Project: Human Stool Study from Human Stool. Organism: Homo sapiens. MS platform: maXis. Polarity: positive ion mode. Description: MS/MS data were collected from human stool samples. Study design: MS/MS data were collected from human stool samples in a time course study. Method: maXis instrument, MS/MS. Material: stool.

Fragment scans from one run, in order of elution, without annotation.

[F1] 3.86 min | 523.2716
116.0722 31
120.0802 22
129.1031 46
130.0652 18
132.0807 37
136.0765 30
159.0911 90
170.0605 100
181.0972 20
183.1135 50
186.1232 37
214.1186 32
217.0784 42
237.1219 39
238.1118 23
244.1115 21
245.0759 26
265.1181 25
284.1311 19
313.1912 20
355.1774 27
391.6939 21

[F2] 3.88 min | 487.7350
110.0713 46
120.0803 100
129.1020 18
136.0765 12
152.0731 12
165.0551 11
180.1027 19
181.1081 11
192.0768 24
200.1424 12
201.1255 22
207.1141 25
209.1039 22
223.1548 25
251.1486 25
258.1512 14
260.0926 19
305.1620 12
328.1563 14
345.1372 13
384.1887 21
486.1977 14

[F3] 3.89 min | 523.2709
110.0716 39
118.0873 42
120.0815 84
129.1035 54
136.0758 100
159.0916 71
170.0591 71
171.0708 33
183.0676 40
186.1201 39
187.1080 78
201.1230 50
229.1182 45
237.1239 69
245.0693 42
263.1417 38
290.1086 39
298.1366 35
315.0931 42
508.1799 34
521.2232 35
521.2549 50

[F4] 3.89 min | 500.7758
102.0544 37
129.1012 30
149.0600 27
156.1051 25
169.1304 25
180.0994 32
183.1113 41
195.1175 23
197.1281 32
201.1212 100
211.1075 28
214.1512 24
244.0921 32
263.1415 24
268.1232 26
279.0883 30
321.1490 26
325.1286 24
358.1365 29
458.3071 33
480.1894 27
499.1831 28

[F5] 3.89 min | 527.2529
120.0808 35
129.1010 13
136.0781 15
141.1048 11
163.0432 10
166.0608 9
166.0850 16
169.0950 11
181.1080 15
187.1075 100
192.0773 18
193.0991 10
209.1032 68
210.1095 9
231.1105 11
237.1234 34
263.1404 21
265.1173 16
298.1399 21
322.1877 28
376.1992 9
525.2358 9

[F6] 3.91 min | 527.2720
110.0708 9
116.0717 12
120.0802 33
136.0797 12
141.1023 9
169.0969 13
181.1079 18
187.1067 100
192.0779 17
192.1008 9
200.1407 9
201.1213 11
209.1044 70
219.1490 8
231.1207 8
237.1228 28
249.1229 9
261.1380 9
298.1405 22
322.1882 41
324.1967 9
376.1956 14

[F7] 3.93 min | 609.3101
116.0698 6
120.0809 8
136.0780 11
148.0776 6
156.0776 10
159.0914 6
168.0729 6
193.1002 6
194.1038 6
202.0990 6
215.1383 8
226.1133 9
242.1285 6
245.1287 7
265.1379 6
292.1005 7
319.0747 7
459.1834 7
606.2169 6
606.2586 8
607.2416 7
609.3098 100

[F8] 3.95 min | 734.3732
120.0811 28
129.1020 32
136.0784 22
155.0699 41
169.0955 38
173.0884 46
181.0525 22
201.0908 27
213.1170 24
245.0809 23
286.1764 100
348.1506 25
367.1692 24
385.1057 25
387.2152 24
403.1267 27
449.1945 40
534.1987 22
540.1952 27
584.1797 23
732.2696 23
734.3830 30

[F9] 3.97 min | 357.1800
96.0467 37
120.0808 81
128.0501 21
134.0793 23
136.0744 41
146.0602 100
150.0558 23
161.0553 21
162.0581 29
162.1027 22
166.0876 50
178.0888 29
180.0999 29
181.0677 21
184.0763 23
191.0646 28
210.1098 21
231.0767 23
296.1179 25
338.1570 23
355.1668 22
357.1788 38

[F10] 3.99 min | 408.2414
113.1112 21
120.0817 44
129.1009 100
130.1037 23
132.0819 36
136.0729 79
141.1015 39
150.0898 21
152.1057 20
159.0915 99
169.0734 19
169.0970 23
170.0593 45
186.1226 63
187.1187 21
203.0697 21
214.1169 21
227.0809 22
232.1229 36
273.1267 20
285.1910 34
310.1434 21

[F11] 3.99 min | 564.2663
102.0544 52
120.0815 60
129.1026 72
136.0745 73
169.0968 38
175.1216 37
181.0576 43
187.1058 100
197.1305 40
198.1252 35
217.0810 86
217.1181 45
226.1553 73
237.1244 85
240.1357 33
245.0758 48
245.1060 33
280.1384 71
313.0661 37
423.2281 40
433.1139 49
520.2750 98

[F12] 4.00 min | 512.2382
110.0702 16
126.0926 25
136.0753 22
165.0523 16
167.0796 17
176.1155 15
180.1015 34
181.1073 15
201.1210 15
215.1376 26
227.1321 18
258.0707 15
268.1216 19
271.1396 16
327.1293 18
341.1505 17
378.1193 17
387.1526 100
388.1586 42
391.2402 16
510.2123 17
512.2362 27

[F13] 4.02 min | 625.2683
123.0471 11
128.0625 11
129.0723 10
136.0742 13
152.1054 11
155.0798 14
157.0978 10
187.1068 12
218.0760 10
257.0444 11
268.0949 11
342.1886 10
354.1476 10
455.9849 15
477.9930 13
540.0032 19
551.2336 11
558.0233 16
607.2617 11
622.0272 93
623.0337 35
625.2665 100

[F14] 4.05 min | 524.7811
130.0634 18
136.0762 100
137.0803 13
156.0770 18
159.0921 25
170.0588 15
171.1480 92
171.1815 14
175.1161 35
199.1424 46
199.1781 13
216.1057 16
227.0978 14
237.1243 18
256.1455 28
284.1364 26
286.1534 17
292.1219 13
344.1813 23
344.6808 21
370.1744 14
404.2259 19

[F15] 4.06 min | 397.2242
120.0805 25
128.1055 7
129.1017 76
139.0869 8
173.1272 100
174.1291 6
183.1116 7
184.1078 14
201.1242 12
203.1379 8
209.0903 23
226.1175 34
227.1015 6
231.1487 8
233.1632 10
244.1274 34
258.1589 9
261.1594 7
304.1635 11
363.2004 9
373.1859 11
391.1934 17

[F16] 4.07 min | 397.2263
120.0808 32
128.1061 13
129.1023 69
130.1042 7
152.1421 10
173.1276 100
174.1317 12
184.1071 9
201.1223 9
209.0912 21
226.1185 26
227.1171 8
231.1498 8
233.1635 14
244.1282 25
258.1586 13
261.1573 7
295.1644 9
304.1624 10
373.1852 17
374.1731 7
391.1968 20

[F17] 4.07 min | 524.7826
116.0716 12
120.0806 19
125.0709 13
130.0651 11
136.0750 100
137.0794 20
159.0923 16
171.1488 84
175.1170 18
191.1150 16
199.1428 32
230.1111 14
233.1319 11
237.1211 14
256.1425 26
261.1218 17
284.1371 28
286.1501 16
344.1819 32
344.6802 24
387.1974 14
404.2258 27

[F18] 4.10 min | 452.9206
102.0545 33
120.0826 25
129.1019 76
130.0822 21
180.1010 100
184.1064 28
185.0990 19
197.1243 23
207.1491 19
209.0905 49
211.1396 22
215.1380 22
225.1322 24
226.1180 77
243.1437 40
253.1663 81
270.1925 29
299.1379 21
314.1956 25
356.2280 31
386.1791 22
427.2772 19

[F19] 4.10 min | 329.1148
123.0457 9
126.0541 20
126.0888 14
138.0558 13
138.0907 9
140.0681 14
149.0591 10
150.0581 16
150.0903 11
151.0632 13
156.0464 10
161.0624 9
166.0316 9
168.1031 10
170.9513 8
180.1009 32
184.0413 100
185.0468 16
267.0649 9
277.1184 11
283.1009 9
311.1072 12

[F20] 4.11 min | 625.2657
116.0704 7
129.1016 8
130.0857 6
180.1007 14
181.1044 8
201.1295 7
384.1674 7
387.0722 6
398.1009 6
417.1691 6
475.9995 6
477.9890 10
540.0019 11
542.0817 7
551.3198 8
608.2670 6
622.0302 100
622.3544 16
623.0336 34
623.2534 7
623.3610 16
625.2682 33

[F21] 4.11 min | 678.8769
129.1014 100
136.0743 32
155.0681 54
173.0743 31
180.1034 36
184.0615 27
199.1013 24
208.1120 43
213.1255 49
215.1367 26
227.0974 34
231.0986 34
243.1445 43
249.1234 27
253.1655 25
335.1725 25
389.1329 25
392.2224 31
534.2641 29
613.8376 36
628.2979 34
676.2243 33

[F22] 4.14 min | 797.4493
137.0602 22
147.0701 19
155.0708 62
159.0669 28
173.0787 30
180.1004 19
201.1291 19
208.0992 19
212.1029 53
214.1182 45
239.1789 22
260.1657 32
280.1767 19
282.1816 19
297.1885 26
325.1833 24
326.1944 20
327.2029 21
471.2585 100
472.2604 34
651.3748 42
797.4532 23

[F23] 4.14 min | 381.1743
107.0542 25
120.0807 100
121.0848 42
129.1001 38
136.0834 25
139.0383 24
152.0738 27
170.0948 23
176.1076 50
180.1009 25
190.0810 23
191.0697 24
202.0911 33
203.0837 27
204.0681 24
217.0677 23
220.1438 23
221.1046 30
221.1262 29
276.1219 30
349.1581 24
379.2236 27

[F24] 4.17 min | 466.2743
110.0698 24
120.0799 26
128.0705 30
129.0985 26
129.1222 26
136.0751 36
143.1173 34
156.0777 25
166.0859 25
180.1039 29
184.1126 27
188.0683 25
200.0627 23
227.1143 25
240.1040 25
283.1357 26
288.1146 24
302.1534 26
332.1501 23
446.3304 100
447.3369 47
451.2159 23

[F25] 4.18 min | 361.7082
120.0804 40
128.1089 13
129.1018 100
130.1057 9
139.0874 9
173.1281 78
174.1289 8
180.1071 5
184.1080 23
186.1289 13
198.1227 5
201.1232 7
209.0909 49
226.1180 38
227.1055 8
231.1478 9
244.1283 25
258.1620 10
275.1371 6
279.1691 11
304.1636 10
329.1468 7

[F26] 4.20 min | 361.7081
105.0678 8
120.0794 40
128.1057 9
129.1025 100
130.1037 14
139.0845 8
153.0648 8
173.1269 68
178.0935 9
180.1024 8
184.1074 18
186.1263 10
199.1041 9
201.1240 8
208.1032 10
209.0914 23
226.1173 31
231.1487 11
244.1303 16
245.1263 15
258.1586 17
304.1613 8

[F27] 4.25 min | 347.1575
120.0800 22
148.0782 26
155.0783 22
159.0879 33
164.1030 20
168.0091 19
170.0740 23
170.0909 19
175.0324 19
180.1014 47
182.9926 26
201.0938 18
204.0611 26
213.0654 20
227.0770 23
254.1145 28
269.0787 22
317.0277 69
318.0236 20
329.1114 44
332.0519 27
347.1585 100

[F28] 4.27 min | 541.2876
110.0701 42
120.0801 41
136.0806 24
137.0589 28
141.1014 65
156.0793 20
164.0714 20
169.0957 77
178.1373 24
180.1014 37
187.1012 21
189.1216 26
223.1555 83
249.1229 24
251.1504 70
286.1746 100
298.1389 76
369.1690 23
417.2156 20
418.2193 22
528.2437 25
539.2673 21

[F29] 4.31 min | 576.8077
110.0723 10
120.0819 21
141.1022 56
166.0618 12
169.0953 58
180.1020 16
181.1085 11
189.1245 19
192.0762 20
209.1027 100
210.1050 13
243.1339 11
251.1470 10
276.1162 10
286.1744 64
287.1798 9
298.1398 24
299.1372 9
322.1864 65
323.1899 18
445.2045 9
490.2776 9

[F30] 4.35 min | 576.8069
120.0811 71
136.0758 25
141.1005 31
165.0497 30
169.0972 100
180.1016 56
192.0722 30
199.1084 21
201.1200 23
206.0827 23
209.1045 61
215.1411 22
231.1053 23
258.1111 28
276.1161 74
285.1049 21
286.1764 33
298.1404 41
318.1743 22
322.1892 59
330.1319 24
347.1537 23

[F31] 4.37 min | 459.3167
120.0810 26
129.1005 19
132.0995 31
136.0748 23
154.0515 28
155.0767 29
166.0841 19
183.1484 24
187.1438 59
189.0864 21
199.1787 66
215.1382 43
227.1757 31
233.1458 100
234.1515 23
243.1340 35
249.0946 19
266.1148 20
274.1243 17
288.0851 19
318.0859 19
328.2258 19

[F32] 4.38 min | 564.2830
110.0691 9
121.0794 9
129.1002 13
130.0685 9
136.0744 30
156.0757 9
163.0759 8
168.0700 8
180.1015 28
188.0729 11
190.0521 9
205.0985 23
235.1446 13
259.0985 8
302.1489 100
303.1499 31
305.1901 10
370.1758 8
416.1349 9
437.1982 13
438.2129 11
562.2901 15

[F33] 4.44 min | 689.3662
110.0705 81
120.0808 53
129.1020 100
132.1027 23
159.0859 22
180.0993 40
181.1072 21
183.1490 33
187.0686 20
201.1195 36
231.1667 27
306.1237 20
324.1273 60
325.1227 26
343.1364 19
371.1390 31
452.2243 27
484.2179 20
539.2462 24
540.2734 23
545.9395 20
687.2503 21

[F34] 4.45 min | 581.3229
126.0925 23
130.0662 24
136.0756 56
146.0913 23
159.0904 32
172.0680 21
180.1024 51
185.1613 86
213.1583 100
230.1122 29
243.1046 27
256.1348 33
284.1436 23
286.1484 21
291.1656 24
301.1048 29
312.1594 21
421.2061 23
439.2348 23
563.3304 43
579.2750 31
581.3179 28

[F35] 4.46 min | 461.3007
110.0705 100
120.0781 55
129.1010 60
130.0883 18
132.1003 25
166.0857 50
167.0870 18
192.0773 16
209.1030 26
217.0859 39
235.1163 16
274.1009 23
277.1403 18
278.1235 18
332.2155 26
334.1319 18
397.2890 24
415.2927 21
416.2952 20
444.3074 17
452.2233 19
461.3013 76

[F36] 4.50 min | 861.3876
112.0854 13
120.0813 22
130.0673 16
136.0764 43
141.1017 11
155.0686 21
156.0712 20
158.0940 12
159.0642 14
159.0900 31
170.0619 15
191.0922 14
215.1381 12
392.1401 13
420.1740 11
850.9777 11
854.1008 13
854.4011 11
856.9215 11
858.3965 11
859.3713 45
861.3901 100

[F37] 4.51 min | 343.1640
96.0458 33
120.0807 71
122.0957 24
128.0482 35
128.0706 36
136.0755 48
137.0583 24
146.0587 100
147.0455 23
152.0483 30
164.0690 42
166.0848 38
178.0191 22
180.0517 22
180.0992 30
192.0657 21
205.0754 21
250.0750 21
251.0764 24
252.1031 24
300.1225 25
343.1643 41

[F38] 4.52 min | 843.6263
112.0871 8
120.0810 40
121.0820 9
130.0650 25
132.0794 7
136.0758 33
137.0755 9
141.1020 10
144.0775 7
155.0686 8
158.0896 7
159.0903 50
170.0592 11
180.1005 10
506.2135 7
832.3596 10
832.6118 10
833.1208 8
836.8666 12
839.1177 10
839.6357 9
843.6294 100

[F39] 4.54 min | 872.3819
112.0828 10
120.0803 32
130.0650 18
136.0740 43
155.0699 21
159.0887 33
173.0810 15
182.0810 17
191.0967 17
205.1033 10
388.1747 15
544.2688 10
742.2907 11
843.1299 11
843.3671 18
843.6232 12
843.9089 16
844.1149 14
856.3925 12
868.6714 11
870.8428 11
872.3851 100

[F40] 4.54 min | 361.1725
119.0494 24
130.0633 43
130.0841 26
139.0351 24
155.0088 29
166.0842 30
167.0811 33
180.1053 32
188.0736 24
204.0609 100
206.0458 26
227.1108 24
245.1279 32
247.1533 24
262.1440 34
270.1017 26
271.0889 26
279.1179 26
295.0724 29
301.1020 27
345.2056 27
361.1766 71

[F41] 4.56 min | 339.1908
108.0815 4
122.0598 4
126.0913 4
136.0748 44
137.0781 2
164.0701 100
165.0734 9
166.0672 2
180.1034 2
182.0804 13
183.0815 4

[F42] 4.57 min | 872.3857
120.0790 64
128.0695 56
130.0716 52
136.0722 54
147.0840 53
155.0686 100
159.0863 81
164.0738 56
179.0631 59
180.0959 63
187.1029 70
241.1008 80
247.1385 57
256.1094 55
265.1631 55
306.1909 54
384.1327 56
421.1466 55
470.1440 55
870.1393 54
870.5792 54
872.3873 58

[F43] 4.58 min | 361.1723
122.0969 12
123.0444 12
134.0934 13
137.0591 15
160.1093 24
166.0866 11
168.1002 13
170.1518 12
176.0690 14
177.0648 12
178.0943 12
180.1012 20
204.0640 38
220.1327 100
221.1411 16
227.1169 14
235.1097 12
272.1156 13
285.1969 17
345.2195 17
359.2440 15
361.1708 19

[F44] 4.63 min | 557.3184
102.0544 15
115.0494 14
138.0909 8
156.1013 15
183.1118 53
185.1276 8
187.0702 18
197.1021 14
201.0869 7
201.1230 100
202.1267 16
211.1072 26
229.1178 11
244.0929 33
245.1837 8
268.1284 16
269.1266 8
310.1862 15
315.1293 19
325.1492 9
458.3072 36
459.3118 11

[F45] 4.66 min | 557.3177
102.0563 27
130.0484 16
169.1318 14
172.1036 21
180.1026 21
181.1043 15
183.1117 60
185.1300 17
187.0704 43
201.1219 100
211.1079 39
240.1290 14
244.0899 16
310.1897 26
315.1268 18
325.1381 13
325.1609 14
368.1632 15
381.2238 18
430.1567 16
458.3074 26
459.3042 16

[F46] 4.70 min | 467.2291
110.0703 58
111.0755 19
120.0834 22
126.0944 20
150.0509 40
156.0762 100
159.0876 29
163.0406 20
166.0880 25
176.0702 24
180.1009 51
196.0968 21
202.0858 18
240.1046 24
257.1166 18
282.1299 32
290.1496 19
296.1363 26
301.1562 21
322.2135 21
339.1457 18
344.1772 29

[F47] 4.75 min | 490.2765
118.0870 31
120.0824 22
124.0747 18
129.1046 41
155.1190 19
159.0784 26
159.1132 31
166.0864 18
173.1278 100
174.1349 19
180.1023 59
187.1077 19
205.1185 37
209.0913 22
226.1178 22
227.1056 18
229.1165 30
233.1630 23
244.1294 48
296.1231 19
339.1994 19
395.1526 23

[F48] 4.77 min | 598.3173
125.0704 19
136.0754 71
159.0915 15
171.1476 85
180.1005 41
185.1272 42
199.1432 43
199.1792 13
256.1428 14
284.1978 35
292.0964 100
305.1807 17
345.1780 52
346.1870 24
397.2786 18
417.7170 24
418.2170 14
470.2672 56
471.2642 19
472.2458 99
473.2491 18
551.2880 16

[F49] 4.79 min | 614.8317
115.0497 13
180.0994 20
181.0603 16
197.1007 12
199.0688 16
217.0814 100
218.0833 11
244.0916 19
245.0760 96
310.1864 17
315.1305 18
345.1797 44
346.1816 40
347.1848 10
458.3072 22
470.2637 21
471.2681 26
486.2603 23
487.2612 20
571.3970 15
611.3429 28
612.3417 35

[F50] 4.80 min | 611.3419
180.1011 26
217.0800 17
245.0773 25
315.1292 7
343.1630 100
344.1707 88
345.1784 77
346.1807 13
466.2331 16
467.2352 8
468.2452 10
469.2542 21
470.2630 69
471.2678 26
484.2452 11
486.2593 53
487.2639 25
565.3000 9
591.3157 17
592.3226 8
609.3269 46
611.3420 84

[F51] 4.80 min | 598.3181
120.0630 12
120.0804 12
133.0851 11
136.0754 23
139.0403 15
155.0686 17
168.0983 14
171.1500 26
180.0998 24
181.1001 12
198.1228 12
199.1419 14
292.0940 100
313.1501 12
345.1813 30
346.1796 13
419.1617 15
470.2656 21
471.1887 12
471.2717 16
472.2436 25
473.2438 13

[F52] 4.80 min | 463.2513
116.0715 7
120.0815 13
126.0912 6
130.0654 6
155.0663 6
162.0909 9
166.0901 7
168.0993 6
171.0759 7
180.1009 28
184.1057 9
202.0840 6
206.0755 7
207.1124 100
208.1104 6
212.1016 7
229.1580 9
233.1667 6
235.1062 30
235.1464 7
261.1110 6
294.1329 7

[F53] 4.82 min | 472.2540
126.0873 4
143.0843 4
146.0633 6
161.0589 4
168.0775 4
180.1004 8
182.0905 12
202.0800 4
217.1194 4
288.1607 4
291.0967 4
291.1843 4
301.1632 5
312.1316 4
330.1595 3
345.1770 12
346.1723 4
347.1688 100
348.1723 13
430.2162 5
454.2427 6
472.2520 18

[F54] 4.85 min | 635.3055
136.0746 6
155.0654 7
180.1015 10
196.0961 7
197.1068 6
289.1405 8
293.1870 7
343.1636 100
344.1685 62
345.1725 11
373.1788 7
389.1682 8
394.2180 6
400.1194 9
446.1583 7
452.2135 6
465.2245 8
467.2415 12
511.2303 10
512.2161 9
633.3386 24
635.3090 27

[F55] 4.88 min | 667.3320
126.0921 11
156.0706 12
165.0463 14
177.1185 13
180.1005 22
227.0970 15
301.1590 12
303.1663 12
343.1316 11
351.1089 12
373.1740 15
411.1017 11
438.2028 18
443.1735 13
466.2325 100
467.2382 83
468.2460 17
469.2414 21
511.2259 14
619.2863 13
635.2958 38
665.3038 13

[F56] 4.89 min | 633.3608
127.0786 14
133.0845 26
135.0757 11
155.0712 16
177.1111 11
180.0711 10
180.0991 18
213.1182 9
259.0957 10
299.1369 10
307.1659 10
315.1338 12
327.1371 14
331.1709 11
343.1638 100
343.2245 13
344.1699 31
392.1265 10
467.2357 10
510.2278 17
511.2390 11
617.2883 10

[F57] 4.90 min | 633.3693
111.0417 7
120.0798 6
126.0940 6
133.0846 13
155.0744 6
171.1135 6
180.1002 18
185.1636 12
213.1592 33
219.1119 10
237.1235 12
298.2037 9
326.2355 11
332.2049 6
343.1643 100
344.1720 58
397.2747 6
431.2594 7
469.2569 13
510.2217 7
512.2388 16
617.2375 6

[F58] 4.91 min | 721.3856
136.0743 13
141.1002 17
155.0663 14
156.0770 13
169.0954 14
180.1009 24
186.1222 100
187.1052 16
214.1161 63
245.0777 24
246.0841 18
267.1216 13
312.1192 19
315.1321 15
329.1454 19
392.1489 13
443.2114 19
454.2050 15
458.1837 58
458.3046 31
557.2475 14
571.4073 15

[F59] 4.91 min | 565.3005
130.0661 14
139.0397 13
168.0997 17
174.0499 16
180.1024 49
181.1086 13
210.1034 14
225.0943 13
258.1394 13
262.0820 30
271.1425 51
272.1508 100
274.1055 13
302.1523 13
345.1765 48
395.2187 14
397.2372 32
439.1886 19
440.2057 28
442.2301 37
443.2318 12
470.2618 42

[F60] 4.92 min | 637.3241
271.1435 2
343.1651 37
344.1736 100
345.1754 20
346.1771 3
468.2481 2
469.2560 15
470.2583 7
512.2382 12
513.2416 4
637.3238 37

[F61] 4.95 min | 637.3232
271.1418 2
343.1643 35
344.1725 100
345.1753 18
346.1767 3
469.2551 13
470.2593 4
512.2379 9
513.2397 3
637.3217 21

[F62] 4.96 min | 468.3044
110.0708 59
111.0740 8
120.0776 7
145.0903 6
152.0672 6
156.0758 100
157.0787 9
165.0566 7
166.0850 9
180.0987 23
227.0710 7
278.1800 8
285.1603 9
303.1662 6
343.1595 12
344.1728 52
345.1750 13
346.1808 6
389.2130 7
447.3318 6
466.2897 7
468.2990 42

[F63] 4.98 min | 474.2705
120.0786 2
126.0924 2
136.0861 19
138.0977 2
168.0997 4
170.0911 7
180.1008 9
181.1040 4
182.0915 100
183.0945 12
293.1818 2
346.1266 5
347.1376 4
411.1704 3
474.2711 15
